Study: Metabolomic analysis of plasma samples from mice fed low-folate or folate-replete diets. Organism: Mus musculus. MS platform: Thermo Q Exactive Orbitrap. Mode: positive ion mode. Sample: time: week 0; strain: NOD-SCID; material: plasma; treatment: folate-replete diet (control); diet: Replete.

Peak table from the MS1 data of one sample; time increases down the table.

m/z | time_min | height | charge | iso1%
165.088 | 19.91 | 8.7e4 | - | -
146.980 | 19.93 | 7.1e5 | 1 | 7
261.121 | 19.93 | 1.3e5 | - | -
194.085 | 19.95 | 4.0e5 | - | -
143.040 | 19.95 | 2.7e5 | - | -
155.107 | 19.95 | 2.6e5 | - | -
213.094 | 19.95 | 2.4e5 | - | -
120.024 | 19.95 | 1.2e5 | - | -
438.841 | 19.95 | 1.2e5 | 1 | 32
352.921 | 19.95 | 1.2e5 | - | -
119.040 | 19.95 | 1.1e5 | - | -
214.099 | 19.97 | 3.5e5 | - | -
186.124 | 19.97 | 1.3e5 | - | -
212.106 | 19.99 | 3.4e5 | - | -
197.017 | 19.99 | 1.1e5 | - | -
1065.342 | 27.13 | 8.3e4 | - | -
1096.389 | 27.14 | 8.1e4 | - | -
1065.983 | 27.15 | 9.9e4 | - | -
1014.727 | 27.22 | 8.7e4 | - | -
1089.784 | 27.25 | 1.1e5 | - | -
1089.658 | 27.46 | 2.2e5 | - | -
1089.783 | 27.47 | 2.0e5 | - | -
1091.661 | 27.48 | 2.3e5 | 2 | 72
1090.035 | 27.48 | 1.1e5 | - | -
1089.532 | 27.48 | 2.7e5 | - | -
1092.280 | 27.49 | 1.4e5 | - | -
1091.409 | 27.49 | 1.7e5 | 2 | 104
1094.653 | 27.49 | 1.0e5 | - | -
1091.535 | 27.50 | 2.4e5 | 1 | 44
1089.908 | 27.50 | 1.8e5 | - | -
1091.785 | 27.50 | 2.6e5 | - | -
1044.474 | 27.50 | 8.3e4 | - | -
1092.034 | 27.51 | 1.9e5 | - | -
1049.148 | 27.51 | 1.3e5 | - | -
1094.278 | 27.52 | 1.0e5 | - | -
1071.392 | 27.52 | 9.3e4 | - | -
1089.407 | 27.52 | 2.2e5 | - | -
1089.156 | 27.54 | 1.5e5 | - | -
1089.281 | 27.54 | 1.9e5 | - | -
1092.406 | 27.54 | 1.4e5 | - | -
1097.217 | 27.54 | 1.1e5 | - | -
1092.659 | 27.55 | 8.2e4 | - | -
1082.791 | 27.56 | 8.4e4 | - | -
1099.659 | 27.56 | 8.3e4 | - | -
1075.056 | 27.56 | 8.4e4 | - | -
1022.100 | 27.56 | 8.1e4 | - | -
1072.061 | 27.57 | 9.0e4 | - | -
1064.208 | 27.57 | 9.0e4 | - | -
1074.043 | 27.57 | 1.2e5 | - | -
1076.961 | 27.57 | 9.8e4 | - | -
1057.294 | 27.57 | 8.7e4 | - | -
1094.158 | 27.57 | 8.1e4 | 2 | 83
1092.406 | 27.58 | 1.2e5 | - | -
1091.286 | 27.60 | 1.4e5 | - | -
1094.660 | 27.60 | 1.1e5 | - | -
1046.417 | 27.61 | 9.7e4 | - | -
1090.033 | 27.64 | 9.5e4 | - | -
